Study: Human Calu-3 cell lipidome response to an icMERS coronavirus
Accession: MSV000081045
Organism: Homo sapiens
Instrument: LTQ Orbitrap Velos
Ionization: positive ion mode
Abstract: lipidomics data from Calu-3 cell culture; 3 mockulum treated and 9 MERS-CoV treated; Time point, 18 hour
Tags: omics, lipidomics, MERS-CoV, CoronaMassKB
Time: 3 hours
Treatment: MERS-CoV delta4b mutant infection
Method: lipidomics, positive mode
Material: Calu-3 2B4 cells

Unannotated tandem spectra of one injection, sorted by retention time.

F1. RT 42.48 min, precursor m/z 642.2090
# M/Z,Relative
593.1818,100
371.2022,70
355.1504,33
607.3361,26
445.2090,22
624.4537,21
625.4940,18
592.2889,16
223.0031,13
496.5221,12
633.4045,11
207.0864,10
623.7838,8
414.4555,8
482.5323,7
557.3754,6
383.2709,6
634.1357,6

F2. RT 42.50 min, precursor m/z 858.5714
# M/Z,Relative
283.0255,100
598.5267,88
576.5769,60
673.6241,41
184.0431,38
799.6328,27
659.7142,24
841.3621,24
284.0022,22
616.6893,18
771.6660,18
521.1420,16
503.1061,16
816.8292,14
577.9427,12
640.9307,12
840.7328,10
605.8122,10

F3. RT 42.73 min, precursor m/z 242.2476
# M/Z,Relative
242.2454,100
225.1904,11
224.2391,11
200.1648,5
182.2048,4
207.1993,3
197.1428,2
201.2554,2
181.1627,2
206.1507,2
184.2125,1
226.2032,1
173.0245,1
100.0757,1
102.1248,1
183.0605,1
209.2418,1
196.1161,1

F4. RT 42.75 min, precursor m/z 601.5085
# M/Z,Relative
314.2905,100
313.2647,56
583.4310,11
584.5918,9
270.3170,8
271.2106,7
269.2831,6
543.5547,4
204.1919,4

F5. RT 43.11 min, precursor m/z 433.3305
# M/Z,Relative
275.0919,100
289.0934,90
127.0575,59
141.0779,59
85.0576,31
307.1692,24
293.1790,21
99.0221,15
148.9446,12
320.9441,5

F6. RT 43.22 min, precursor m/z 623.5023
# M/Z,Relative
567.3271,100
313.2898,18
511.3329,12
605.4767,7
568.4715,5
367.3067,4

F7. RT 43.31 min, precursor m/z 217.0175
# M/Z,Relative
154.9944,100
172.9927,99
199.0949,90
157.0844,61
111.0656,14
158.0221,11
175.0118,8
128.9984,7
155.8719,7
194.1334,6
161.1345,5
142.8997,4
130.0285,4

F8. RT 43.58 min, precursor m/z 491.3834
# M/Z,Relative
473.4290,100
445.5045,32
455.2927,21
446.4413,20
474.4536,18
433.3001,17
405.9234,11
447.5052,10
483.2858,10
407.2734,9
434.3340,8
371.3496,7
154.9255,7
165.2040,7
431.3934,6
457.5248,6
408.8802,5
315.2609,5

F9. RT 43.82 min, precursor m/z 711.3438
# M/Z,Relative
694.3224,100
693.6213,13

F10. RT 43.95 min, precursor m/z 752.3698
# M/Z,Relative
184.0005,100
734.7646,10
498.4899,9
611.7516,7
496.4396,7
497.4959,6
392.4536,5
693.5004,5
438.6616,5
733.7659,4

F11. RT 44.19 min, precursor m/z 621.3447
# M/Z,Relative
415.1759,100
565.2568,94
509.1577,31
416.1486,23
224.9744,22
239.0364,18
337.2388,14
335.1553,14
271.2117,12
229.1133,11
160.9809,8
566.3427,8
241.1835,7
279.1155,7
227.1205,6
603.6173,6
281.1239,6
613.1637,5

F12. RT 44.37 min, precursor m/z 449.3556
# M/Z,Relative
309.2133,100
308.2736,96
141.0647,78
431.4405,50
142.0362,47
291.2312,37
290.2083,36
85.0723,30
329.2511,25
307.3065,23
289.2108,21
86.0557,13
393.1194,12
99.1221,10
433.2137,10
143.1546,10
149.0051,9
169.0494,9

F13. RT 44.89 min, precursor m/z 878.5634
# M/Z,Relative
286.9218,100
793.5349,55
860.6652,51
818.9010,21
791.6075,15
577.6835,13
819.7976,12
835.9086,11
693.6430,10
615.7169,10
622.7933,10
618.6278,9
331.2651,8
579.8411,8
757.4313,7
717.3958,7
536.5947,6
861.8716,6

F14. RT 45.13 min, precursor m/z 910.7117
# M/Z,Relative
650.6136,100
283.0576,44
810.1978,28
649.6186,26
707.3901,25
640.5981,25
648.7031,25
828.5882,21
737.2189,19
431.1461,19
748.6269,19
356.7855,18
880.0401,16
285.1364,16
583.1882,14
697.6133,14
883.4943,14
823.4743,14

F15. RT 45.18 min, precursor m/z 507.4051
# M/Z,Relative
208.2312,100
233.1623,91
362.7560,90
112.9918,89
253.2701,89
499.4305,88
243.0209,84
287.8380,83
149.0668,78
236.0246,76
149.1958,70

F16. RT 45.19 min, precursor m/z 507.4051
# M/Z,Relative
489.4170,100
490.4334,30
224.8746,20
447.4299,13
253.1397,9
349.3364,9
491.3977,9
449.4160,8
319.2234,8
477.5052,7
471.5631,6
448.3926,6
445.4328,6
321.2552,5
485.0086,5
498.9329,5
410.3715,5
343.4055,4

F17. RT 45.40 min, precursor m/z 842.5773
# M/Z,Relative
680.7343,100
262.2365,90
500.5649,80
662.6274,47
502.6580,34
824.7227,25
784.6637,21
825.6821,20
488.3849,19
657.7642,13
697.5206,13
741.7730,12
449.4435,12
782.5833,11
601.5018,10
643.7249,10
730.7704,9
799.9649,9

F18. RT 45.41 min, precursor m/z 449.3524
# M/Z,Relative
149.0233,100
150.0267,70
151.0280,28
109.1009,6
309.6738,6
323.8878,5
166.8549,5
142.0279,5
297.7703,4
111.1150,4

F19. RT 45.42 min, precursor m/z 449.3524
# M/Z,Relative
140.9991,100
291.1215,83
142.0427,77
290.1511,77
309.1671,62
308.1683,45
289.1383,41
84.9994,40
99.0094,26
143.0558,20
86.0329,16
307.2105,14
100.0953,14
431.3857,11
148.9660,5
83.0402,5

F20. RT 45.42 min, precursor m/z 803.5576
# M/Z,Relative
219.1740,100
220.1774,68
184.0730,39
221.1807,15

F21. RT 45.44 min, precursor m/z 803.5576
# M/Z,Relative
219.1163,100
220.1148,76
786.4733,53
221.1104,20
785.3928,11
730.5228,9
203.0767,5
729.8707,5

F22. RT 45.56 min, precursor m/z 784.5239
# M/Z,Relative
184.0730,100
219.1740,54
220.1776,22
203.1430,15
347.1816,10
260.1648,10
599.5038,8
346.1757,7
313.2735,6
339.2897,6
437.3380,5
120.9660,5
207.9965,5
261.1664,5
204.1463,5
601.5112,4
436.3331,4

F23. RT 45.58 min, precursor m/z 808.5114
# M/Z,Relative
808.5127,100
370.1732,53
589.3431,41
371.1762,39
152.0066,22
588.3401,16
219.1741,15
241.1561,14
590.3466,9
220.1775,7
242.1595,6
372.1792,5

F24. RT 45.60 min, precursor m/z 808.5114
# M/Z,Relative
589.4472,100
370.2244,41
588.4659,41
590.4247,32
371.2024,32
241.1296,7
372.2060,7
242.1938,5

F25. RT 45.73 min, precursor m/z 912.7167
# M/Z,Relative
286.9844,100
632.4728,82
793.6101,79
852.6664,46
825.5956,36
894.7017,31
895.6409,28
700.5939,23
850.5780,16
750.6611,15
652.7708,15
466.3712,15
854.8680,13
568.2231,13
694.5042,12
671.6517,12
626.5309,12
476.2205,12

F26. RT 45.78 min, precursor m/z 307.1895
# M/Z,Relative
148.9217,100
166.9233,32
289.1389,24
85.1072,21
141.1315,20
71.0344,9
307.1933,8
99.0207,7

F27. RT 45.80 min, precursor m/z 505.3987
# M/Z,Relative
487.4352,100
361.3295,32
417.2697,27
463.6975,15
497.5223,14
444.4305,13
281.1608,13
432.2776,11
387.3837,10
460.4259,8
449.4274,8
403.4310,8
459.4541,7
416.1301,6
419.0220,6
407.3056,5
251.2473,5
253.2028,5

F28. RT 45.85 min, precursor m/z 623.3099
# M/Z,Relative
606.2135,100
267.2002,51
322.0333,33
567.3875,7
604.8161,5

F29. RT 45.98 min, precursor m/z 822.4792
# M/Z,Relative
623.5530,100
763.6989,35
604.5134,27
483.3992,26
459.4208,23
804.7892,21
484.3702,21
637.7101,14
460.4323,12
184.0472,11
510.4464,9
766.7055,8
764.5005,8
386.3310,7
762.7563,6
731.9333,6
807.7374,6
804.0938,6

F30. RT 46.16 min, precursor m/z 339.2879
# M/Z,Relative
265.2061,100
247.2147,42
135.0859,22
95.0489,19
149.0343,19
321.2555,19
121.0305,16
81.0924,14
97.1226,11
109.0081,11
151.1310,10
83.0844,9
163.1103,8
322.3732,8
177.0840,7
123.1246,7
125.0721,6
139.0823,6

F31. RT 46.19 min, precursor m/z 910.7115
# M/Z,Relative
650.6633,100
649.7617,59
651.6507,58
282.9882,46
850.5986,38
809.4612,37
648.7073,37
837.8709,29
723.6319,25
463.3302,23
431.1023,22
791.5527,22
874.5228,20
724.6133,20
627.7839,19
789.1396,19
825.8123,17
843.9588,17

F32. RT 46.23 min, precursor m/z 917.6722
# M/Z,Relative
470.3638,100
471.3445,62
469.3741,59

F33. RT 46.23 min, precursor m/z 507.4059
# M/Z,Relative
489.4799,100
253.0352,15
382.3679,15
327.0598,15
473.3991,14
337.1729,14
265.8713,13
222.9422,13

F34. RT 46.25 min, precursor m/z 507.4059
# M/Z,Relative
489.4909,100
490.5290,16
447.4131,12
253.0601,4
461.4736,4

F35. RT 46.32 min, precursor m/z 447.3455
# M/Z,Relative
289.0346,100
141.0092,70
307.1194,19
85.0323,17
99.0511,14

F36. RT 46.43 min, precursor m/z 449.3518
# M/Z,Relative
149.0230,100
150.0266,87
151.0276,32
391.2181,8
428.8860,8
281.7000,8
314.8845,7
238.0379,7
120.0345,7
108.9436,7
157.1362,7
437.8124,7
201.0318,6
155.0579,6

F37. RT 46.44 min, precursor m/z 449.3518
# M/Z,Relative
291.1459,100
290.1743,96
141.0483,87
142.0909,65
289.1899,43
85.0719,27
99.0548,23
309.1793,21
308.2096,18
143.0714,17
100.0586,10
86.0576,10
431.4029,7
307.2511,4
149.9611,4

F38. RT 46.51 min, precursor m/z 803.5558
# M/Z,Relative
184.0730,100
219.1740,43
220.1774,37
185.0763,7
221.1803,7

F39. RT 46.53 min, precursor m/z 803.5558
# M/Z,Relative
219.1797,100
220.1552,76
786.6772,61
221.1594,23
785.7476,23
184.0352,14
730.6213,11
717.5530,9
729.8333,8
784.7858,7

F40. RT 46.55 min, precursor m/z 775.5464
# M/Z,Relative
339.2779,100
576.6990,41
184.0858,29
757.6312,17
716.5823,14
717.5882,11
758.7327,9
185.0490,8
603.6073,7
677.7841,7
575.8236,6
715.6508,5
419.2233,5

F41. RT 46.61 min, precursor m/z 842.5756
# M/Z,Relative
768.6456,100
741.5919,73
824.7930,41
657.7785,40
184.1566,28
463.2086,27
783.7487,20
504.2798,18
577.2224,15
487.3374,14
700.6619,13
578.3046,13
767.6583,12
500.5546,9
485.3148,9
628.4933,8
769.9776,8
503.3568,7

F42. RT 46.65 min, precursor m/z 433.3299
# M/Z,Relative
275.1048,100
289.1743,98
141.0491,63
127.0455,45
148.9460,41
415.3984,41
320.9303,35
85.0398,30
307.2198,19
322.9695,18
293.1404,16
99.0401,11
416.4290,11
313.2915,7
375.4121,6
319.1276,5
273.8235,4

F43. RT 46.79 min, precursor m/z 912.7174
# M/Z,Relative
793.5668,100
287.0468,75
651.3885,48
894.9774,38
895.6509,38
652.8097,29
855.7745,20
854.6770,19
852.6294,19
853.6644,15
479.3917,13
785.6663,12
863.6506,12
743.6877,11
755.8856,11
876.9118,10
807.8567,10
675.1945,10

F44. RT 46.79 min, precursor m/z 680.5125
# M/Z,Relative
184.0731,100
185.0768,28
186.0774,12

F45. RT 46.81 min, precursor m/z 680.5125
# M/Z,Relative
183.9605,100
184.9795,32
186.0546,16
341.3506,8
340.3771,7
662.4879,5
663.5674,5

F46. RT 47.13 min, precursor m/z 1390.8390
# M/Z,Relative
1078.0044,100
726.6143,79
1289.0007,58
716.9379,50
789.5502,44
1373.3817,42
509.4311,41
1001.9508,38
1329.7152,35
1042.7996,29
1058.1947,25
513.1667,22
1291.7184,20
1346.7687,20
1251.8820,19
1331.3423,18
1375.3801,18
704.7491,14

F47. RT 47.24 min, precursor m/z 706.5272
# M/Z,Relative
183.9863,100
185.0040,29
185.9962,10

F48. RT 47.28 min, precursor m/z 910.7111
# M/Z,Relative
650.6633,100
283.0089,60
649.8495,50
651.6443,18
892.6772,17
648.6016,14
726.7463,14
628.9438,14
285.0384,10
692.3784,10
893.7273,10
850.6468,8
691.4753,7
284.0331,6
789.9254,6
668.7135,6
627.7649,5
864.5154,5

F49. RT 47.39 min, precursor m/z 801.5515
# M/Z,Relative
219.1742,100
184.0731,33
618.4560,24
146.9819,9

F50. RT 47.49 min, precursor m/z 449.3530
# M/Z,Relative
449.3587,100
149.0231,46
150.0265,41
151.0280,15
123.1183,4
109.1006,4
108.8928,3
139.1637,2
400.1411,2
220.0177,2
247.9997,2
265.3113,2
276.0371,2
107.9920,2
278.8775,2
145.0028,2

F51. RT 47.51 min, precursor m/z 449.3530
# M/Z,Relative
291.1199,100
290.1497,96
141.0781,63
142.0451,45
289.1352,40
85.0239,22
309.1842,18
99.0516,16
308.1673,16
143.0176,12
99.9950,10
431.3932,10
86.0387,9
148.9270,7
149.9191,6

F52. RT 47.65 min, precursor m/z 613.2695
# M/Z,Relative
596.1255,100
239.1496,39
327.2615,24
339.9582,17

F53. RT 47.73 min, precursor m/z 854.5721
# M/Z,Relative
184.0290,100
767.6603,79
655.7563,41
836.9698,36
795.7863,17
764.2969,15
768.7043,11
497.1714,10
287.0507,9
707.1857,8
798.5494,8
712.4726,8
515.2547,7
792.5974,7
713.7461,7
819.7861,7
570.4997,6
753.6153,6

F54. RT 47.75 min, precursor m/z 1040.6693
# M/Z,Relative
1022.7084,100
536.4547,28
860.7186,12
698.6663,11

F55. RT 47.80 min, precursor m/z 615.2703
# M/Z,Relative
598.1385,100
239.2036,22
328.3273,18
327.2529,16
241.2788,9
342.0419,8
240.2044,8
340.0773,5
329.4042,5
341.0765,4

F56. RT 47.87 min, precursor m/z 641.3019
# M/Z,Relative
517.5932,100
624.5103,73
623.6028,65
606.7405,27
578.4897,24
516.6166,22
595.5405,21
469.4061,18
581.4744,17
353.2637,17
583.4525,14
337.3489,13
497.5464,13
519.4479,11
236.0262,11
355.3398,11
283.1717,11
385.1933,10

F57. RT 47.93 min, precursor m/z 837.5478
# M/Z,Relative
652.6347,100
819.6876,34
499.2524,27
763.6503,16
651.6723,13
778.7148,9
401.2303,8
481.3719,7
555.4346,7
626.7098,5
577.7813,5
820.6251,4

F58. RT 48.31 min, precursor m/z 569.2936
# M/Z,Relative
457.1686,100
401.1063,22
513.2310,11

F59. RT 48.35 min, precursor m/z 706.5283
# M/Z,Relative
183.9436,100
184.9321,28
186.0444,13
322.2764,7
688.6683,5

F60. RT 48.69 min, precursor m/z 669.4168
# M/Z,Relative
651.4559,100
611.5824,74
652.4212,34
283.3253,28
545.5433,23
633.7128,20
295.2983,20
660.6541,19
195.1079,17
624.3829,17
595.4288,15
593.5687,14
484.6735,13
179.1481,13
650.5803,13
361.2670,12
493.1499,12
599.1081,11

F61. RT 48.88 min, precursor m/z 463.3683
# M/Z,Relative
463.3734,100
290.1259,89
305.1404,80
291.1344,73
141.0283,65
304.2571,63
142.0453,60
445.3900,47
351.2480,47
99.0554,45
156.0503,44
155.0544,44
85.0913,41
289.1589,35
446.3075,33
308.2060,28
100.1013,28
303.3663,28

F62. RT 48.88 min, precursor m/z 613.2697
# M/Z,Relative
501.2455,100
557.3083,65
500.2426,54
556.3049,19
499.2392,7
340.0036,5
445.1841,5
444.1826,5

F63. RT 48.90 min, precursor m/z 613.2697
# M/Z,Relative
557.3364,100
556.3879,28
596.2817,20
239.2118,11
595.6143,10
327.3308,7
501.3757,7
555.5177,6
594.5648,5
558.0531,4

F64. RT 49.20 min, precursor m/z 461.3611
# M/Z,Relative
289.0772,100
303.0926,92
141.0343,69
155.0199,67
307.1441,34
99.0307,33
85.0294,31
321.1634,28
113.0336,8
148.9102,8
83.0631,4

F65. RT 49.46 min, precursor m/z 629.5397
# M/Z,Relative
342.2942,100
341.2850,62
343.2690,48
270.1782,7
269.1662,6

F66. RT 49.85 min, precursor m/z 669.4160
# M/Z,Relative
611.4325,100
651.5973,37
652.3981,21
489.5835,14
295.3570,10
547.3732,10
574.3987,9
250.2047,8
633.6822,8
593.6809,8
624.4800,7
531.4310,7
315.2177,6
613.6288,6
612.9371,5
609.5731,5
490.6505,5
549.5162,5

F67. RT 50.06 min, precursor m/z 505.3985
# M/Z,Relative
487.5598,100
488.4071,50
497.1643,18
461.6829,10
469.8944,8
447.4520,7
431.5211,7
459.4232,7
479.9112,6
473.1537,6
446.5312,5
353.2244,5
417.3601,5
489.3482,4
498.0385,4

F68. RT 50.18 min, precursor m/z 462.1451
# M/Z,Relative
342.0179,100
360.0291,58
430.0892,29
341.0181,28
359.0282,20
149.0449,20
95.0853,9
149.0228,8
225.0421,7
150.8680,5
173.0517,5
203.8522,4
212.0367,4
134.8642,4

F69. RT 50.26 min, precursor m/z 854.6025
# M/Z,Relative
184.0586,100
583.5860,63
272.1271,62
255.2752,48
739.6240,47
795.5856,41
655.7228,31
836.6964,30
284.3212,30
756.7432,26
837.5789,23
256.1916,23
796.8227,17
556.4126,16
283.2234,15
285.3488,12
614.4435,11
228.1820,8

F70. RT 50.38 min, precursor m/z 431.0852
# M/Z,Relative
343.0040,100
341.0015,16
342.0200,15
360.9983,13
343.9724,6

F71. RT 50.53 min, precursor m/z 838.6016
# M/Z,Relative
653.5978,100
627.6215,11
652.6337,11
651.5777,7
697.5595,4

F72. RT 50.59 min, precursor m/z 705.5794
# M/Z,Relative
184.0732,100
185.0768,26
186.0774,10

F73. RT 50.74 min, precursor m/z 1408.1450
# M/Z,Relative
704.6006,100
703.6686,88
887.6788,74
886.7638,59
705.5775,19
888.6326,17

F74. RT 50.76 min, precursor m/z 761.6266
# M/Z,Relative
183.9590,100
185.0284,16
744.2531,10
576.5543,9
506.1255,6
